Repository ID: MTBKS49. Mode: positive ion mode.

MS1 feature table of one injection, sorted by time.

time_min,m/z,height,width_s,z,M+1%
14.05,841.541,5.9e1,11,-,-
14.05,791.431,5.4e1,4,-,-
14.05,444.194,4.4e1,13,2,51
14.05,337.151,4.4e1,13,-,-
14.05,844.439,4.2e1,3,1,71
14.05,393.271,4.1e1,8,-,-
14.05,741.479,3.8e1,5,-,-
14.05,897.427,3.6e1,5,-,-
14.06,777.478,1.3e2,20,-,-
14.06,584.439,5.1e1,8,-,-
14.06,889.403,4.5e1,5,-,-
14.06,732.572,3.6e1,6,-,-
14.06,959.577,3.5e1,8,-,-
14.07,826.530,1.2e2,12,1,62
14.07,462.329,7.6e1,14,-,-
14.07,1008.555,5.7e1,4,-,-
14.07,624.378,5.2e1,3,-,-
14.07,895.556,4.4e1,9,-,-
14.07,856.524,3.4e1,8,-,-
14.08,875.513,1.1e2,8,-,-
14.08,803.485,1.1e2,19,-,-
14.08,840.545,9.9e1,14,-,-
14.08,712.463,6.1e1,9,-,-
14.08,823.441,5.5e1,2,2,69
14.08,831.474,3.7e1,3,-,-
14.08,681.406,3.6e1,4,-,-
14.09,815.463,1.2e2,23,-,-
14.09,814.522,1.0e2,9,-,-
14.09,772.484,7.1e1,4,-,-
14.09,621.277,7.0e1,8,-,-
14.09,628.458,6.5e1,8,-,-
14.09,417.196,5.1e1,11,-,-
14.09,847.477,4.1e1,13,-,-
14.09,101.966,3.9e1,33,-,-
14.09,731.376,3.7e1,7,-,-
14.09,658.489,3.5e1,5,-,-
14.09,512.238,3.5e1,10,-,-
14.09,708.480,3.4e1,9,-,-
14.10,772.491,7.7e1,13,-,-
14.10,775.430,5.9e1,5,-,-
14.10,625.433,5.8e1,15,-,-
14.10,883.435,4.8e1,5,-,-
14.10,717.433,4.1e1,4,-,-
14.10,139.990,3.7e1,3,-,-
14.10,877.502,3.7e1,4,-,-
14.10,790.523,3.5e1,7,-,-
14.11,824.549,1.1e2,3,-,-
14.11,810.533,9.6e1,18,-,-
14.11,665.408,7.9e1,11,-,-
14.11,815.948,7.2e1,17,-,-
14.11,786.477,5.8e1,4,-,-
14.11,851.420,4.9e1,6,-,-
14.11,444.186,4.3e1,5,-,-
14.11,789.514,4.2e1,4,-,-
14.11,369.141,4.0e1,2,-,-
14.11,648.403,3.9e1,11,-,-
14.11,367.142,6.7e1,10,-,-
14.11,707.459,6.4e1,13,-,-
14.11,470.282,6.1e1,15,-,-
14.11,811.522,6.0e1,9,-,-
14.11,784.480,3.4e1,6,-,-
14.12,1007.556,1.4e2,23,1,53
14.12,759.470,1.1e2,4,-,-
14.12,609.447,8.1e1,14,-,-
14.12,857.511,4.7e1,6,-,-
14.12,705.435,4.1e1,8,-,-
14.12,963.540,4.0e1,8,-,-
14.12,882.435,3.8e1,4,-,-
14.12,885.418,3.6e1,5,-,-
14.13,762.484,9.5e1,7,-,-
14.13,574.399,7.1e1,3,-,-
14.13,1003.615,5.9e1,12,-,-
14.13,697.321,4.6e1,7,-,-
14.13,873.436,4.1e1,4,-,-
14.13,613.486,3.5e1,3,-,-
14.14,815.454,1.0e2,5,1,80
14.14,489.355,8.4e1,15,-,-
14.14,687.303,6.4e1,10,-,-
14.14,837.434,4.6e1,6,-,-
14.14,951.576,4.4e1,17,-,-
14.14,666.403,3.6e1,8,-,-
14.15,671.305,1.5e2,3,-,-
14.15,184.985,7.5e1,40,-,-
14.15,647.400,6.8e1,7,-,-
14.15,367.137,6.4e1,18,-,-
14.15,263.236,6.4e1,15,-,-
14.15,614.397,5.7e1,3,-,-
14.15,307.226,5.2e1,5,-,-
14.15,910.994,5.1e1,13,-,-
14.15,530.395,4.9e1,9,-,-
14.15,805.511,4.5e1,6,-,-
14.15,443.328,4.4e1,8,-,-
14.15,640.429,4.0e1,4,-,-
14.15,426.204,3.9e1,4,-,-
14.15,335.263,3.6e1,4,-,-
14.16,623.386,1.2e2,7,-,-
14.16,1002.606,9.5e1,13,-,-
14.16,651.415,7.8e1,17,-,-
14.16,184.988,6.9e1,5,-,-
14.16,745.483,6.2e1,5,-,-
14.16,587.397,6.0e1,5,-,-
14.16,691.430,5.8e1,10,-,-
14.16,280.234,4.4e1,5,-,-
14.16,897.430,4.4e1,3,-,-
14.16,513.245,1.2e2,23,2,61
14.16,632.410,1.1e2,19,-,-
14.16,836.429,7.3e1,10,-,-
14.16,725.464,4.7e1,14,-,-
14.16,337.269,4.4e1,12,-,-
14.16,902.477,3.6e1,3,-,-
14.16,139.987,3.6e1,5,-,-
14.16,773.498,3.4e1,7,-,-
14.17,991.570,1.2e2,16,-,-
14.17,565.407,9.8e1,9,1,51
14.17,881.420,9.6e1,13,-,-
14.17,419.201,8.5e1,27,2,50
14.17,291.196,8.0e1,12,-,-
14.17,664.418,7.4e1,4,-,-
14.17,883.419,6.5e1,5,-,-
14.17,384.264,6.5e1,3,-,-
14.17,798.529,5.8e1,14,-,-
14.17,167.106,4.8e1,10,-,-
14.17,654.413,4.2e1,9,-,-
14.17,688.431,4.1e1,5,-,-
14.17,820.466,3.8e1,3,-,-
14.17,451.284,3.7e1,13,-,-
14.17,765.458,3.4e1,4,-,-
14.18,565.402,1.0e2,9,1,48
14.18,674.423,5.8e1,3,-,-
14.18,853.433,5.7e1,6,-,-
14.18,409.270,5.5e1,6,-,-
14.18,140.995,4.8e1,5,-,-
14.18,807.955,4.7e1,13,-,-
14.18,563.388,4.5e1,4,-,-
14.18,662.423,4.5e1,13,-,-
14.18,531.389,3.8e1,5,-,-
14.18,273.182,3.6e1,6,-,-
14.18,417.262,3.6e1,8,-,-
14.19,744.482,1.1e2,13,-,-
14.19,355.282,9.7e1,19,-,-
14.19,435.286,6.9e1,14,1,38
14.19,384.260,6.4e1,14,-,-
14.19,781.557,5.8e1,4,-,-
14.19,140.991,5.5e1,13,-,-
14.19,181.121,5.1e1,14,-,-
14.19,347.237,5.1e1,13,-,-
14.19,316.202,4.5e1,11,-,-
14.20,399.254,8.1e1,9,-,-
14.20,365.244,8.0e1,9,-,-
14.20,837.419,7.8e1,10,-,-
14.20,1008.556,7.6e1,5,-,-
14.20,307.217,6.2e1,12,-,-
14.20,882.444,5.0e1,7,-,-
14.20,816.943,3.9e1,17,-,-
14.20,656.419,3.8e1,4,-,-
14.20,708.465,3.7e1,13,-,-
14.20,251.164,3.6e1,5,-,-
14.20,604.418,3.5e1,7,-,-
14.20,919.484,3.4e1,3,-,-
14.21,835.432,1.4e2,13,-,-
14.21,391.273,5.6e1,10,-,-
14.21,910.492,5.2e1,9,-,-
14.21,579.382,5.1e1,8,-,-
14.21,636.406,4.1e1,7,-,-
14.21,415.252,3.6e1,4,-,-
14.21,852.543,3.5e1,4,-,-
14.22,299.196,8.1e1,13,-,-
14.22,986.605,7.3e1,14,1,55
14.22,771.500,6.9e1,14,-,-
14.22,587.409,6.7e1,8,-,-
14.22,343.225,6.7e1,9,-,-
14.22,790.503,4.2e1,4,-,-
14.22,663.414,1.5e2,14,-,-
14.22,619.422,1.1e2,8,-,-
14.22,315.195,5.5e1,10,-,-
14.22,318.213,4.4e1,9,-,-
14.22,519.363,3.9e1,5,-,-
14.22,852.407,3.7e1,2,-,-
14.22,902.992,3.6e1,9,-,-
14.23,470.286,5.7e1,4,-,-
14.23,382.244,4.5e1,11,-,-
14.23,732.569,4.1e1,4,-,-
14.23,411.256,3.7e1,5,-,-
14.23,785.499,3.5e1,4,-,-
14.24,649.409,1.3e2,35,-,-
14.24,529.384,1.1e2,9,-,-
14.24,646.406,7.8e1,6,-,-
14.24,177.054,7.5e1,108,-,-
14.24,840.548,6.7e1,10,1,74
14.24,643.455,5.6e1,18,-,-
14.24,736.487,5.2e1,6,-,-
14.24,514.743,4.5e1,14,2,51
14.24,648.395,4.4e1,4,-,-
14.24,787.503,3.6e1,7,-,-
14.24,588.406,3.6e1,9,-,-
14.25,819.476,9.5e1,14,-,-
14.25,395.255,6.4e1,12,-,-
14.25,879.556,4.5e1,5,-,-
14.25,791.418,4.4e1,6,-,-
14.25,745.482,4.3e1,4,-,-
